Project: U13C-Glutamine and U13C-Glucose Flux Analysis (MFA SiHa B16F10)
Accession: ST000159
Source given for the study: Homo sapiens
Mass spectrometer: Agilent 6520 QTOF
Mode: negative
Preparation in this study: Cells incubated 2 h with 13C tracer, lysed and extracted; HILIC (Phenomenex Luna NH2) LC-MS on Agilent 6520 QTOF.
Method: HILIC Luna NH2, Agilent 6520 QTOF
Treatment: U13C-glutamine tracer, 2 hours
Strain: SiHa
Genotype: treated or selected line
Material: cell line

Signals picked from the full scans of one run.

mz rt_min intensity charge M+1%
673.770 26.21 1.1e3 - -
177.039 26.23 1.2e3 - -
562.825 26.24 1.2e3 - -
422.862 26.24 1.2e3 - -
254.957 26.24 1.2e3 - -
698.760 26.26 1.3e3 - -
880.025 26.28 1.2e3 - -
736.767 26.31 1.4e3 - -
195.908 26.31 1.2e3 - -
438.881 26.31 1.0e3 - -
356.994 26.33 1.8e3 - -
175.957 26.33 1.4e3 - -
538.801 26.33 1.2e3 - -
254.954 26.34 1.2e3 - -
561.811 26.36 1.4e3 - -
864.739 26.38 1.8e3 - -
598.821 26.38 1.5e3 - -
786.758 26.38 1.4e3 - -
1041.041 26.38 1.1e3 - -
198.954 26.39 1.4e3 - -
742.757 26.39 1.4e3 - -
176.928 26.41 2.2e3 - -
595.802 26.41 2.1e3 - -
621.824 26.41 1.9e3 - -
778.773 26.43 1.1e3 - -
114.927 26.43 9.9e2 - -
436.970 26.44 2.2e3 - -
286.914 26.46 1.1e3 - -
716.760 26.48 1.7e3 1 64
212.913 26.48 1.1e3 - -
813.748 26.48 1.0e3 - -
516.820 26.49 1.8e3 - -
208.937 26.49 1.2e3 - -
787.758 26.49 1.1e3 - -
320.886 26.51 1.4e3 - -
674.789 26.51 1.4e3 - -
702.794 26.51 1.2e3 - -
982.990 26.53 1.2e3 - -
562.826 26.53 1.1e3 - -
612.785 26.54 3.4e3 - -
374.854 26.54 2.0e3 - -
176.931 26.56 1.9e3 - -
459.830 26.56 1.8e3 - -
597.821 26.58 2.0e3 - -
330.998 26.58 1.6e3 - -
614.785 26.58 1.5e3 - -
514.945 26.58 1.2e3 - -
198.953 26.58 1.1e3 - -
317.892 26.59 2.1e3 - -
699.795 26.59 1.8e3 - -
581.813 26.59 1.8e3 - -
332.880 26.59 1.7e3 - -
392.850 26.59 1.4e3 - -
275.882 26.61 2.9e3 - -
882.746 26.61 1.0e3 - -
276.880 26.63 2.7e3 - -
270.932 26.63 1.2e3 - -
334.144 26.63 1.2e3 - -
416.268 26.63 1.1e3 - -
314.882 26.64 2.2e3 - -
332.885 26.64 1.6e3 - -
362.895 26.64 1.3e3 - -
146.029 26.64 1.1e3 - -
631.794 26.64 1.0e3 - -
276.928 26.66 1.6e3 - -
735.770 26.66 1.6e3 - -
561.811 26.66 1.3e3 - -
330.898 26.66 1.1e3 - -
271.097 26.68 1.1e3 - -
265.005 26.68 1.0e3 - -
550.768 26.69 2.4e3 - -
177.038 26.69 1.1e3 - -
654.753 26.69 1.1e3 - -
157.945 26.69 1.1e3 - -
198.956 26.71 1.1e3 - -
176.976 26.71 1.0e3 - -
195.904 26.71 1.0e3 - -
598.813 26.71 1.0e3 - -
168.964 26.73 1.6e3 - -
276.925 26.73 1.6e3 - -
408.827 26.73 1.5e3 - -
381.906 26.73 1.1e3 - -
673.768 26.73 1.1e3 - -
431.834 26.74 2.9e3 - -
595.790 26.74 2.5e3 - -
516.812 26.74 1.7e3 - -
434.972 26.74 1.4e3 - -
264.007 26.76 1.5e3 - -
192.068 26.76 1.3e3 - -
628.744 26.76 1.2e3 - -
285.096 26.78 1.5e3 - -
272.940 26.78 1.1e3 - -
355.855 26.79 1.0e3 - -
432.833 26.81 2.6e3 1 29
208.071 26.81 1.8e3 - -
195.034 26.81 1.2e3 - -
176.931 26.83 1.6e3 - -
473.287 26.83 1.5e3 - -
592.325 26.83 1.2e3 - -
390.965 26.84 1.5e3 - -
